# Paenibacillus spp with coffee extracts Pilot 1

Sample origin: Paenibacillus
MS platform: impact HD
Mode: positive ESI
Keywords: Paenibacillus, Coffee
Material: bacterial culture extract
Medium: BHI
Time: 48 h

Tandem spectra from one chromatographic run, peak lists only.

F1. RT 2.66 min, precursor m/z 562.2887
70.025 7
104.019 12
130.056 7
141.037 4
157.071 4
171.051 1
175.083 12
176.087 1
183.126 3
185.069 23
186.072 3
201.084 2
203.081 12
204.084 1
229.081 2
229.135 100
230.139 16
231.141 1
244.107 1
314.104 1
316.119 4
336.143 1
360.185 7
361.188 2

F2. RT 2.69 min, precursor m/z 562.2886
70.025 8
104.019 12
130.056 7
141.037 4
157.071 3
171.052 2
175.083 12
176.086 1
181.073 1
183.126 3
185.069 23
186.072 3
201.084 2
203.081 12
204.083 1
229.081 2
229.135 100
230.138 15
231.141 1
244.108 1
314.103 1
316.119 4
336.143 1
360.184 7
361.187 1

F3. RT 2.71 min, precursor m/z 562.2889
70.026 10
86.023 2
86.060 3
104.019 13
110.038 3
116.039 2
120.049 4
129.072 4
130.057 7
136.046 2
141.037 4
143.053 4
143.090 2
157.070 4
171.051 8
175.083 12
183.125 6
185.068 22
186.071 3
201.087 2
201.098 2
203.080 13
204.084 2
211.123 5
228.078 4
229.081 2
229.135 100
230.138 15
244.111 6
245.109 2
251.132 2
300.141 3
316.119 3
359.182 6
360.185 7
393.169 4

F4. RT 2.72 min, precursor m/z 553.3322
70.025 12
86.060 5
115.054 3
155.055 3
167.056 8
183.125 14
184.084 10
195.054 9
198.102 3
211.123 15
212.082 40
213.085 5
226.099 10
229.135 100
230.138 14
239.121 5
242.132 4
243.116 4
260.143 3
264.118 3
267.118 7
307.163 4
308.147 7
309.132 18
310.135 3
325.174 17
326.162 8
340.176 3
343.186 10
344.188 3
357.203 11
383.220 3
423.218 3
440.244 15
441.247 4
553.332 17

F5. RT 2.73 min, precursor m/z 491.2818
70.025 23
72.041 3
86.060 4
91.019 2
110.038 3
116.039 7
119.018 2
120.049 14
129.072 5
136.046 59
137.050 6
169.108 3
183.089 4
183.126 7
199.086 12
200.088 2
211.123 6
217.113 8
226.135 3
227.083 15
228.086 2
229.099 9
229.135 100
230.102 2
230.138 17
233.109 2
235.125 16
236.129 3
245.109 5
247.111 2
263.123 3
326.159 2
344.170 12
345.173 2
430.249 2
458.246 4

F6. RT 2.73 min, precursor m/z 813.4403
183.125 31
187.049 7
199.086 8
211.123 39
212.126 5
215.119 7
217.098 53
229.135 19
268.150 8
286.125 11
294.167 22
300.142 5
302.157 5
312.179 100
313.182 16
318.153 49
319.156 7
320.149 6
359.183 5
383.183 14
387.179 7
411.253 5
454.260 11
455.261 10
496.272 13
498.253 12
510.289 9
528.300 95
529.303 28
530.305 6
569.328 8
579.313 8
597.323 58
598.326 19
627.370 5
813.438 20

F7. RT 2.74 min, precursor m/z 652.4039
70.025 9
86.060 4
120.050 3
129.072 5
147.049 14
155.055 3
169.108 31
171.052 4
183.125 10
185.141 12
197.106 20
198.107 3
200.117 4
211.123 12
213.139 22
226.099 4
227.083 6
229.135 8
244.111 100
245.096 58
246.099 6
256.149 3
302.157 5
310.199 25
311.202 5
327.227 3
328.211 8
330.189 4
343.187 3
381.276 4
383.220 3
409.273 7
427.248 21
428.251 5
440.243 10
441.232 7

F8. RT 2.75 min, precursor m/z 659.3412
70.025 6
120.049 2
141.074 1
143.090 2
148.033 1
169.072 3
171.088 4
217.113 24
218.116 4
227.084 1
245.096 100
246.099 13
247.100 2
268.149 9
269.152 1
273.144 2
316.152 2
387.230 3
392.173 6
393.176 1
415.226 3
489.230 14
490.232 4
560.269 2
657.339 1
659.340 1

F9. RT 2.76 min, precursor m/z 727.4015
70.025 6
86.060 5
127.056 4
129.072 5
143.090 5
155.055 22
171.051 7
183.126 5
186.100 15
197.106 5
214.098 7
215.118 5
226.099 6
229.135 6
231.152 5
243.116 6
245.097 10
256.112 9
284.109 100
285.113 14
300.142 7
302.157 5
315.153 11
316.155 7
369.204 27
370.208 5
397.200 48
398.203 12
428.243 4
496.271 5
496.757 5
514.284 98
515.287 30
516.288 6
612.311 4
727.400 5

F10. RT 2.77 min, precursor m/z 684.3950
70.025 5
86.060 10
112.054 2
133.031 4
155.055 6
157.082 3
169.083 4
185.141 6
197.081 5
213.066 9
213.139 3
215.119 24
216.122 3
217.099 6
226.136 2
229.136 9
230.094 97
231.097 11
243.116 100
244.119 13
254.133 4
328.212 2
329.170 7
342.191 3
356.208 44
357.211 9
413.223 4
427.285 5
455.281 9
456.284 3
470.256 3
556.287 3
573.314 9
574.316 2
669.374 10
670.377 4

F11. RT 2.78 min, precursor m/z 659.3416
70.025 6
120.049 2
141.074 1
143.090 2
148.033 1
169.072 3
171.088 4
217.113 24
218.116 4
227.083 1
245.096 100
246.099 13
247.101 2
268.149 8
269.152 1
273.144 2
316.153 2
387.230 3
392.173 6
393.176 1
415.226 2
489.230 13
490.233 4
560.269 2
659.340 1

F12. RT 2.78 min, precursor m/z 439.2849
70.025 23
84.044 4
86.059 14
98.025 7
110.038 5
116.039 3
120.050 8
126.024 7
129.072 6
132.072 1
136.047 2
143.089 2
155.056 1
155.091 1
167.092 2
167.128 1
169.109 1
171.087 1
183.126 30
184.129 4
185.141 2
187.120 2
195.090 4
199.085 2
199.158 2
211.123 15
212.127 2
215.118 4
217.113 2
229.135 100
230.139 15
231.142 2
245.112 1
326.195 46
327.198 10
328.199 1
